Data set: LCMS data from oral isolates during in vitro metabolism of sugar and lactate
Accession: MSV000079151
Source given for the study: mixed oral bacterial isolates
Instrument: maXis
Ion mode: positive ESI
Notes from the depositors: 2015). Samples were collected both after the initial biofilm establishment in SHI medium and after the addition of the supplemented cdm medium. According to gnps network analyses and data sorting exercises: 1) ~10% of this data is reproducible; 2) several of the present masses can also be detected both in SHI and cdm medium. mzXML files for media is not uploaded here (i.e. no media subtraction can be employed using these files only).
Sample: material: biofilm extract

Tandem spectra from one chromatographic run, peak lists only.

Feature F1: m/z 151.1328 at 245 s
mz,intensity
135.1035,100
134.0959,52
151.1322,18
120.0812,18
136.1074,17
110.9732,7
106.0619,7
135.1366,7
117.0553,6
122.0908,6
137.1079,6
107.0758,6
131.9994,6
144.0757,5
117.0697,5
128.9869,5
123.0780,5
91.0559,5
134.9377,5

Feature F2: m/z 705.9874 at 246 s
mz,intensity
644.0082,100
705.9777,31
645.0092,30
602.0147,14
698.0122,13
529.9512,10
179.0042,9
421.4651,9
470.8000,9
554.9421,9
562.0225,9
620.8306,9
289.9653,8
629.4637,8
572.9241,8
650.9901,8
578.8461,8
321.1389,8
597.9769,7
361.1020,7
473.4897,7
583.0385,7
621.5449,7
470.0791,7
582.0179,7
660.9958,7
302.0826,7
549.9651,7

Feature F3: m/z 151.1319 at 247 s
mz,intensity
135.1037,100
134.0959,29
151.1302,24
136.1078,17
120.0814,10
92.9476,7
106.0649,6
107.0737,5
116.9314,5
111.0096,5
131.0795,5
132.0771,5
128.0170,5
118.9687,5
94.0619,4
116.0477,4
124.0137,4
132.0017,4

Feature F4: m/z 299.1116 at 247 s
mz,intensity
299.1092,100
275.2558,22
213.0709,16
163.1557,15
139.1545,13
173.0967,13
167.1069,13
214.0711,13
239.2449,13
207.0875,12
112.9196,12
232.9444,12
260.0138,11
294.9615,11
119.9627,10
113.1312,10
148.9682,10
245.1685,10
258.9110,10
131.0841,10
251.0429,9
257.2463,9
224.9617,9
253.1632,9
258.2486,9
195.0613,8
196.0660,8
250.9435,8

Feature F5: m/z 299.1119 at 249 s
mz,intensity
299.1103,100
257.2476,32
213.0762,26
229.0745,14
182.1679,13
239.2336,12
242.9083,11
134.9932,10
281.1610,10
110.0618,10
258.9879,10
254.9014,10
257.3123,10
256.0306,9
280.0975,9
152.1501,9
247.0838,9
127.1471,9
251.9582,9
273.0908,9
217.0741,9
226.8941,8
211.0586,8
101.9530,8
157.8961,8
163.1405,8
226.0435,8
138.9152,8

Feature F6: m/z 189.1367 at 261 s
mz,intensity
187.0860,100
134.0598,19
120.0481,17
159.0937,16
105.0671,13
165.9615,12
149.9634,12
104.0313,11
135.0950,11
146.0707,11
142.9933,11
111.0474,11
147.0410,11
137.0636,10
97.9894,10
145.9282,10
149.1176,10
152.9563,10
180.0334,10
128.9869,10
170.0837,10
144.0757,10
175.1167,10
119.9628,9
155.0556,9
143.1075,9
156.0957,9
167.9750,9

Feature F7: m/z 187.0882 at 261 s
mz,intensity
187.0858,100
120.0456,14
171.0987,13
145.9282,10
132.0726,10
159.0908,10
170.0656,10
172.0625,9
170.0867,9
183.0366,8
142.0680,8
171.0324,7
91.0540,7
128.9872,7
124.9886,7
144.0375,7
169.0767,7
134.0538,7
129.0278,7
153.0425,7
161.0577,7
100.9908,6
136.0473,6
160.0742,6
165.0526,6
119.0515,6
139.9914,6
145.0544,6

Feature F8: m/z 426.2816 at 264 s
mz,intensity
181.0967,100
182.0996,12
125.0705,10
153.1090,5
386.1019,5
361.0528,4

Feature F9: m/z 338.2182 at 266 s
mz,intensity
338.2141,100
293.8515,11
210.0766,11
96.0916,10
225.0392,10
236.1690,10
279.0725,10
269.0767,10
224.8690,10
251.1248,10
270.0504,10
168.0755,9
293.0844,9
149.1310,9
295.0775,9
162.0948,9
233.1114,9
235.0692,9
317.1071,9
235.1783,9
325.1454,9
124.0048,9
278.1863,9
136.0589,9
191.0572,8
192.1012,8
261.0576,8
271.0947,8

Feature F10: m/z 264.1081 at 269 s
mz,intensity
246.0960,100
215.0749,22
247.0967,20
214.0628,14
228.0823,13
143.0765,13
149.0168,12
243.0572,10
223.9449,10
183.9234,9
237.9770,9
193.9995,9
261.0127,9
146.9517,9
224.1534,9
155.0060,9
184.1367,9
242.0653,9
182.0978,8
136.9634,8
156.9447,8
136.0798,8
168.0523,8
183.0958,8
141.0673,7
146.0608,7
224.1230,7
221.8828,7

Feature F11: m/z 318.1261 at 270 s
mz,intensity
318.1248,100
182.0808,21
172.9558,12
248.0937,11
272.1081,11
276.0122,10
289.1354,10
298.1541,10
177.0470,10
269.0669,10
316.1317,9
171.0906,9
195.1144,9
228.9219,9
205.0248,9
181.0545,9
214.9767,8
223.9448,8
305.7356,8
316.1969,8
182.9045,8
307.1082,8
316.1620,8
258.1077,8
183.0873,7
258.9525,7
157.0743,7
202.0690,7

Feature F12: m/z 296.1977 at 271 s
mz,intensity
236.1626,100
237.1627,14
181.0772,12
296.1962,7
239.1049,6
227.0828,5
107.9651,5
169.9824,5
109.0971,5
193.0457,5
257.2462,5
265.0568,5
219.2139,5
209.0653,4
149.0677,4
254.1836,4
255.8808,4
